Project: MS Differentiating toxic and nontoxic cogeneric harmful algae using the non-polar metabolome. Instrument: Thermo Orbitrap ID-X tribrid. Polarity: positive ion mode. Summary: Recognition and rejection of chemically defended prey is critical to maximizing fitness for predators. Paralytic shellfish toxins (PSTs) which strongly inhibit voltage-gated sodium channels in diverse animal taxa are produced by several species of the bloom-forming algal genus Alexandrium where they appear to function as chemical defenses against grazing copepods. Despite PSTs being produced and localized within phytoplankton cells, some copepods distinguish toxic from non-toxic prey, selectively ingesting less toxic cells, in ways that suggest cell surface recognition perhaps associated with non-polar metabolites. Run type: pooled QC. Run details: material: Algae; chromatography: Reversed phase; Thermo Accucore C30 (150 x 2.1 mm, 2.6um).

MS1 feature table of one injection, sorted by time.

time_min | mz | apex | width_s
6.41 | 966.572 | 7.5e5 | 5
6.42 | 1092.738 | 2.4e6 | 4
6.42 | 1070.823 | 1.1e6 | 4
6.42 | 911.745 | 6.3e5 | 4
6.42 | 952.702 | 5.8e5 | 6
6.43 | 1157.306 | 8.6e5 | 3
6.44 | 852.692 | 9.9e5 | 4
6.44 | 762.709 | 8.3e5 | 4
6.44 | 883.664 | 7.7e5 | 3
6.44 | 857.648 | 6.5e5 | 4
6.45 | 859.252 | 4.5e6 | 3
6.45 | 860.272 | 1.4e6 | 4
6.45 | 697.585 | 1.3e6 | 4
6.45 | 878.708 | 1.0e6 | 5
6.45 | 854.629 | 8.9e5 | 6
6.45 | 659.484 | 6.6e5 | 5
6.45 | 873.267 | 5.5e5 | 3
6.46 | 675.604 | 2.8e6 | 4
6.46 | 723.601 | 1.2e6 | 3
6.46 | 1155.047 | 1.1e6 | 3
6.46 | 872.698 | 1.0e6 | 5
6.46 | 904.703 | 9.8e5 | 5
6.46 | 1094.754 | 8.2e5 | 4
6.46 | 1380.913 | 7.2e5 | 3
6.46 | 788.724 | 6.2e5 | 4
6.46 | 974.802 | 5.5e5 | 4
6.47 | 586.541 | 4.1e6 | 4
6.47 | 701.619 | 2.8e6 | 4
6.47 | 890.708 | 1.8e6 | 4
6.47 | 551.503 | 1.2e6 | 4
6.47 | 920.698 | 1.1e6 | 7
6.47 | 960.786 | 8.5e5 | 4
6.47 | 1355.368 | 7.8e5 | 3
6.48 | 1181.063 | 1.9e6 | 3
6.48 | 896.698 | 8.2e5 | 6
6.48 | 1066.755 | 7.4e5 | 4
6.49 | 1207.079 | 2.8e6 | 3
6.49 | 371.316 | 1.7e6 | 20
6.49 | 313.274 | 1.3e6 | 4
6.49 | 1104.063 | 9.2e5 | 3
6.49 | 339.289 | 9.0e5 | 3
6.49 | 595.530 | 7.2e5 | 3
6.49 | 1030.749 | 5.7e5 | 18
6.49 | 710.593 | 5.6e5 | 3
6.50 | 596.645 | 4.6e6 | 4
6.50 | 610.661 | 2.9e6 | 5
6.50 | 940.723 | 2.0e6 | 4
6.50 | 525.488 | 1.0e6 | 4
6.50 | 542.514 | 9.8e5 | 4
6.50 | 916.724 | 8.9e5 | 4
6.50 | 1024.818 | 8.6e5 | 3
6.50 | 564.644 | 5.7e5 | 4
6.50 | 743.559 | 2.7e6 | 4
6.50 | 922.714 | 2.1e6 | 10
6.50 | 1010.802 | 1.2e6 | 4
6.50 | 736.609 | 6.7e5 | 5
6.50 | 1159.327 | 5.6e5 | 4
6.51 | 902.687 | 1.3e6 | 10
6.51 | 1238.050 | 1.2e6 | 4
6.51 | 903.563 | 8.6e5 | 4
6.51 | 749.570 | 6.6e5 | 5
6.51 | 685.499 | 6.5e5 | 5
6.51 | 636.677 | 5.7e5 | 4
6.52 | 643.527 | 1.6e6 | 3
6.52 | 535.556 | 1.5e6 | 4
6.52 | 648.593 | 1.3e6 | 4
6.52 | 864.693 | 1.1e6 | 6
6.52 | 838.677 | 7.3e5 | 3
6.52 | 622.661 | 6.0e5 | 5
6.52 | 688.609 | 5.8e5 | 3
6.53 | 895.621 | 2.3e6 | 4
6.53 | 918.698 | 1.0e6 | 4
6.53 | 769.574 | 7.8e5 | 4
6.53 | 856.703 | 7.5e5 | 4
6.54 | 662.572 | 2.6e6 | 4
6.54 | 934.770 | 7.3e5 | 4
6.54 | 948.786 | 5.6e5 | 5
6.55 | 1397.415 | 2.0e6 | 3
6.55 | 1254.866 | 1.6e6 | 4
6.55 | 877.675 | 6.9e5 | 16
6.56 | 1395.393 | 2.0e6 | 4
6.56 | 1396.414 | 1.3e6 | 3
6.56 | 1438.461 | 8.6e5 | 3
6.57 | 1116.771 | 4.2e6 | 4
6.57 | 840.671 | 9.0e5 | 4
6.57 | 978.775 | 6.3e5 | 5
6.57 | 1372.832 | 6.3e5 | 4
6.58 | 908.677 | 4.1e6 | 3
6.58 | 885.600 | 3.9e6 | 4
6.58 | 950.723 | 2.8e6 | 3
6.58 | 964.739 | 1.9e6 | 3
6.58 | 826.713 | 1.5e6 | 4
6.58 | 1070.328 | 1.0e6 | 3
6.58 | 675.604 | 9.1e5 | 3
6.58 | 1355.805 | 8.6e5 | 4
6.58 | 1004.734 | 5.6e5 | 9
6.59 | 868.645 | 1.6e6 | 4
6.59 | 703.564 | 1.3e6 | 3
6.59 | 892.645 | 1.2e6 | 3
6.59 | 762.625 | 7.9e5 | 5
6.59 | 907.656 | 7.7e5 | 4
6.59 | 750.559 | 6.8e5 | 25
6.59 | 852.671 | 5.5e5 | 4
6.59 | 932.695 | 5.4e5 | 3
6.60 | 804.614 | 4.2e6 | 3
6.60 | 726.640 | 8.7e5 | 3
6.60 | 977.684 | 8.4e5 | 4
6.60 | 1222.341 | 7.6e5 | 3
6.60 | 1143.790 | 6.3e5 | 3
6.60 | 701.619 | 6.0e5 | 4
6.60 | 809.569 | 5.6e5 | 3
6.61 | 1000.817 | 4.4e6 | 3
6.61 | 921.679 | 1.4e6 | 3
6.61 | 944.755 | 1.3e6 | 4
6.61 | 856.645 | 8.4e5 | 4
6.61 | 942.739 | 7.6e5 | 9
6.61 | 748.567 | 1.0e6 | 5
6.62 | 568.530 | 2.4e6 | 4
6.62 | 638.608 | 1.6e6 | 4
6.62 | 479.392 | 8.9e5 | 11
6.62 | 652.624 | 8.8e5 | 4
6.62 | 573.485 | 6.3e5 | 3
6.62 | 1231.325 | 5.6e5 | 8
6.63 | 551.503 | 2.4e6 | 4
6.63 | 971.695 | 2.2e6 | 3
6.63 | 1194.785 | 1.4e6 | 4
6.63 | 928.760 | 1.3e6 | 3
6.63 | 596.561 | 9.7e5 | 4
6.63 | 1022.801 | 5.8e5 | 3
6.64 | 886.713 | 2.2e6 | 5
6.64 | 997.710 | 7.3e5 | 3
6.64 | 883.643 | 5.8e5 | 5
6.65 | 1369.821 | 1.5e6 | 3
6.65 | 1020.786 | 1.2e6 | 3
6.65 | 822.682 | 9.6e5 | 4
6.65 | 1386.848 | 9.4e5 | 4
6.65 | 1250.917 | 9.2e5 | 3
6.66 | 1076.849 | 3.3e6 | 4
6.66 | 798.640 | 2.2e6 | 5
6.66 | 946.713 | 1.7e6 | 16
6.66 | 1582.138 | 1.4e6 | 3
6.66 | 876.672 | 1.2e6 | 16
6.66 | 854.687 | 9.8e5 | 8
6.66 | 903.563 | 7.5e5 | 4
6.66 | 1144.802 | 6.6e5 | 3
6.66 | 906.776 | 6.2e5 | 4
6.66 | 1148.869 | 5.7e5 | 2
6.66 | 921.700 | 5.5e5 | 7
6.67 | 878.687 | 3.3e6 | 7
6.67 | 972.729 | 3.0e6 | 9
6.67 | 904.703 | 2.7e6 | 13
6.67 | 956.734 | 1.9e6 | 9
6.67 | 906.718 | 1.8e6 | 8
6.67 | 1099.709 | 1.4e6 | 4
6.67 | 898.714 | 1.2e6 | 7
6.67 | 924.729 | 1.2e6 | 4
6.67 | 862.713 | 1.1e6 | 3
6.67 | 1599.084 | 1.1e6 | 3
6.67 | 932.734 | 7.7e5 | 5
6.67 | 618.525 | 7.1e5 | 4
6.67 | 1130.331 | 5.7e5 | 3
6.67 | 974.781 | 5.5e5 | 7
6.67 | 818.630 | 5.4e5 | 6
6.68 | 928.703 | 8.4e5 | 3
6.68 | 688.588 | 7.5e5 | 3
6.68 | 858.661 | 5.3e5 | 3
6.69 | 934.692 | 2.2e6 | 3
6.69 | 910.692 | 1.8e6 | 3
6.69 | 1120.769 | 1.6e6 | 3
6.69 | 598.577 | 1.4e6 | 3
6.69 | 740.640 | 6.3e5 | 4
6.69 | 842.630 | 5.9e5 | 3
6.70 | 894.661 | 2.2e6 | 3
6.70 | 976.739 | 2.2e6 | 3
6.70 | 933.270 | 2.0e6 | 2
6.70 | 948.729 | 1.9e6 | 8
6.70 | 911.616 | 1.6e6 | 3
6.70 | 1513.481 | 1.5e6 | 2
6.70 | 990.755 | 1.5e6 | 3
6.70 | 953.742 | 1.4e6 | 3
6.70 | 887.616 | 1.4e6 | 3
6.70 | 1469.413 | 1.3e6 | 2
6.70 | 1470.413 | 1.3e6 | 2
6.70 | 966.754 | 1.2e6 | 3
6.70 | 1512.480 | 1.0e6 | 2
6.70 | 934.291 | 8.6e5 | 2
6.70 | 806.687 | 7.6e5 | 3
6.70 | 994.723 | 7.5e5 | 3
6.70 | 766.656 | 5.9e5 | 3
6.72 | 806.630 | 2.3e6 | 4
6.72 | 954.718 | 1.1e6 | 9
6.73 | 949.732 | 1.6e6 | 5
6.73 | 782.645 | 1.3e6 | 4
6.73 | 1289.865 | 1.1e6 | 3
6.73 | 856.645 | 9.7e5 | 5
6.73 | 1190.917 | 9.2e5 | 3
6.73 | 742.598 | 6.2e5 | 3
6.73 | 1026.776 | 5.6e5 | 6
6.73 | 694.719 | 2.0e6 | 4
6.73 | 1761.403 | 1.7e6 | 3
